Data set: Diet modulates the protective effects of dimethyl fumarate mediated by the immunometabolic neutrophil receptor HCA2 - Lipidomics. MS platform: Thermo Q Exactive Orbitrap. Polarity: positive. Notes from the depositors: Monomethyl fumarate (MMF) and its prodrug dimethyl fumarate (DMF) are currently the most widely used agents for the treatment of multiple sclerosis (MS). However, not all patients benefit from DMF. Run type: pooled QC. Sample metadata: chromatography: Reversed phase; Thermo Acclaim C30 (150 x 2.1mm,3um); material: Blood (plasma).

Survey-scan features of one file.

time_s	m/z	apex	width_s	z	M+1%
93	820.522	9.4e5	17	2	68
93	779.333	8.3e5	9	-	-
93	497.146	8.1e5	9	-	-
93	387.271	7.6e5	9	-	-
93	511.123	6.4e5	9	-	-
93	798.508	5.5e5	13	2	102
93	412.243	3.8e5	7	-	-
93	641.412	3.4e5	15	-	-
93	561.275	2.7e5	13	-	-
96	490.194	3.0e6	9	1	25
96	501.286	2.9e6	10	1	30
96	512.331	2.3e6	10	1	29
96	302.148	1.5e6	10	-	-
96	321.240	1.2e6	9	-	-
96	389.155	1.2e6	10	1	19
96	369.201	1.0e6	13	1	32
96	464.280	1.0e6	10	-	-
96	295.225	8.7e5	13	-	-
96	279.092	7.5e5	9	-	-
96	335.147	7.2e5	10	-	-
96	405.128	6.0e5	7	-	-
96	754.477	4.8e5	25	-	-
96	909.074	4.7e5	13	2	91
96	500.301	4.5e5	7	-	-
96	871.336	4.2e5	13	-	-
96	494.188	4.2e5	9	-	-
96	771.482	4.0e5	15	-	-
96	456.329	4.0e5	7	-	-
96	531.126	2.6e5	10	-	-
96	888.069	2.4e5	12	-	-
97	353.227	2.1e6	15	1	22
97	289.105	1.1e6	10	1	22
97	536.331	5.6e5	18	1	40
97	612.061	3.9e5	15	-	-
97	349.015	3.3e5	26	-	-
97	552.326	3.1e5	7	-	-
97	673.112	3.1e5	24	-	-
97	777.500	3.0e5	10	-	-
97	439.275	2.7e5	8	-	-
97	705.048	2.6e5	15	-	-
99	582.196	2.7e6	13	1	32
99	603.125	8.0e5	12	-	-
99	605.122	7.9e5	12	-	-
99	587.151	6.2e5	10	-	-
99	589.149	6.0e5	10	-	-
99	471.265	5.0e5	8	-	-
99	877.554	3.4e5	18	-	-
99	620.170	3.3e5	11	-	-
99	264.194	3.2e5	10	-	-
99	704.041	3.2e5	36	-	-
99	655.753	2.9e5	8	-	-
99	607.120	2.9e5	8	-	-
99	629.148	2.6e5	16	-	-
99	844.041	2.5e5	15	-	-
99	618.173	2.3e5	11	-	-
101	316.163	1.2e6	11	-	-
101	586.190	7.7e5	11	1	24
101	538.347	7.0e5	12	1	41
101	769.444	4.4e5	18	-	-
101	435.211	4.2e5	11	-	-
101	301.096	3.9e5	10	-	-
101	303.120	3.9e5	7	-	-
101	734.385	3.6e5	12	-	-
101	277.214	3.3e5	20	-	-
101	453.164	3.1e5	10	-	-
101	866.053	2.8e5	13	-	-
101	415.209	2.5e5	11	-	-
101	639.103	2.5e5	8	-	-
101	756.368	2.4e5	13	-	-
104	761.323	5.6e5	13	1	47
104	560.331	4.4e5	39	-	-
104	368.277	4.1e5	11	-	-
104	921.581	3.1e5	17	-	-
104	856.042	3.0e5	25	-	-
104	611.313	2.9e5	11	-	-
104	875.878	2.8e5	18	-	-
104	278.207	2.6e5	11	-	-
105	344.277	3.0e6	11	1	18
105	425.227	2.2e6	11	1	26
105	365.275	2.5e5	9	-	-
105	680.106	2.5e5	16	-	-
105	834.030	2.5e5	25	-	-
105	720.010	2.4e5	36	-	-
107	409.253	2.5e6	13	1	20
107	379.128	1.6e6	11	1	24
107	676.195	1.5e6	13	1	30
107	358.198	1.3e6	11	1	22
107	753.471	7.2e5	26	-	-
107	411.269	3.3e5	18	-	-
107	695.126	2.6e5	8	-	-
108	462.255	3.8e6	10	1	22
108	478.229	1.9e6	10	1	24
108	674.198	1.2e6	13	1	27
108	422.263	8.0e5	8	1	19
108	636.161	4.1e5	13	-	-
108	403.182	3.5e5	10	-	-
108	650.420	2.7e5	37	1	58
110	540.362	5.2e5	12	1	37
110	355.260	4.6e5	9	1	25
110	901.076	4.0e5	16	-	-
110	394.292	2.9e5	11	-	-
110	812.016	2.5e5	12	-	-
110	848.369	2.3e5	14	-	-
114	370.292	1.3e6	12	1	21
114	466.289	7.2e5	13	1	26
114	337.232	3.4e5	13	-	-
114	680.439	2.8e5	28	-	-
114	679.770	2.4e5	29	-	-
116	351.190	1.5e6	10	1	17
116	534.315	4.1e5	13	1	30
116	655.271	2.5e5	17	-	-
118	335.216	2.3e6	10	1	17
118	768.196	6.3e5	14	1	31
118	857.051	4.4e5	32	-	-
118	413.284	3.7e5	12	1	27
118	621.069	2.5e5	20	-	-
120	439.274	2.7e6	9	-	-
120	396.307	4.7e5	11	1	24
120	834.537	3.9e5	36	-	-
120	766.199	3.4e5	14	1	32
128	305.245	4.5e5	12	-	-
128	588.303	3.8e5	9	-	-
128	635.745	2.3e5	38	3	88
130	536.331	4.1e5	15	-	-
130	422.324	2.9e5	8	-	-
132	455.270	1.1e7	9	1	27
132	372.309	3.0e6	12	1	27
132	564.303	2.2e6	11	1	33
132	394.329	1.6e6	14	1	24
132	580.277	8.1e5	11	-	-
132	505.230	5.5e5	11	1	39
132	514.288	3.6e5	15	-	-
132	524.310	3.4e5	9	-	-
132	902.555	2.8e5	12	-	-
132	936.583	2.4e5	11	-	-
134	739.493	2.0e6	15	1	52
134	492.306	1.5e6	22	1	27
134	922.589	3.8e5	11	1	59
134	879.569	3.3e5	9	-	-
134	804.986	3.2e5	11	-	-
134	868.536	3.0e5	11	-	-
134	891.297	2.7e5	9	-	-
134	963.598	2.5e5	11	-	-
136	540.303	6.7e6	13	1	31
136	481.230	2.2e6	11	-	-
136	556.277	1.7e6	13	1	32
136	500.311	1.3e6	11	1	47
136	856.550	7.3e5	12	1	55
136	839.856	5.7e5	9	-	-
136	835.288	5.6e5	10	-	-
136	755.467	5.5e5	16	-	-
136	968.846	5.2e5	9	2	132
136	913.812	5.1e5	13	2	98
136	936.328	4.9e5	15	-	-
136	256.298	4.3e5	13	-	-
136	835.039	4.2e5	12	-	-
136	822.512	3.7e5	9	-	-
139	450.295	3.8e6	11	1	24
139	506.262	3.8e6	11	1	25
139	431.214	3.6e6	11	-	-
139	957.587	3.1e6	17	-	-
139	935.606	1.7e6	8	-	-
139	985.618	1.6e6	8	1	58
139	1007.600	1.5e6	11	1	52
139	810.503	7.1e5	11	-	-
139	643.282	6.3e5	11	-	-
139	622.304	6.3e5	8	-	-
139	361.271	5.5e5	13	-	-
139	915.073	5.2e5	10	-	-
139	858.275	5.2e5	11	-	-
139	881.044	4.7e5	15	-	-
139	890.557	4.3e5	13	-	-
139	827.502	4.1e5	16	-	-
139	944.599	4.0e5	11	-	-
139	947.587	3.7e5	13	-	-
141	983.602	2.9e6	10	1	56
141	603.289	2.3e6	11	-	-
141	1058.620	2.0e6	10	-	-
141	398.324	1.9e6	8	-	-
141	471.264	1.2e6	8	-	-
141	506.321	1.1e6	11	-	-
141	893.061	1.1e6	7	-	-
141	325.319	1.1e6	10	-	-
141	898.558	1.0e6	14	-	-
141	756.476	9.7e5	7	-	-
141	870.038	7.3e5	11	-	-
141	871.044	7.2e5	7	-	-
141	841.196	6.4e5	11	-	-
141	530.321	6.3e5	8	-	-
141	831.517	5.5e5	15	-	-
141	733.460	4.5e5	7	-	-
141	860.868	4.3e5	16	-	-
143	516.303	1.2e7	13	1	24
143	606.292	4.6e6	13	1	45
143	457.230	3.9e6	9	-	-
143	1011.635	3.6e6	9	-	-
143	531.245	3.1e6	9	-	-
143	961.620	3.0e6	10	1	36
143	532.277	2.8e6	10	1	30
143	1033.617	2.7e6	7	-	-
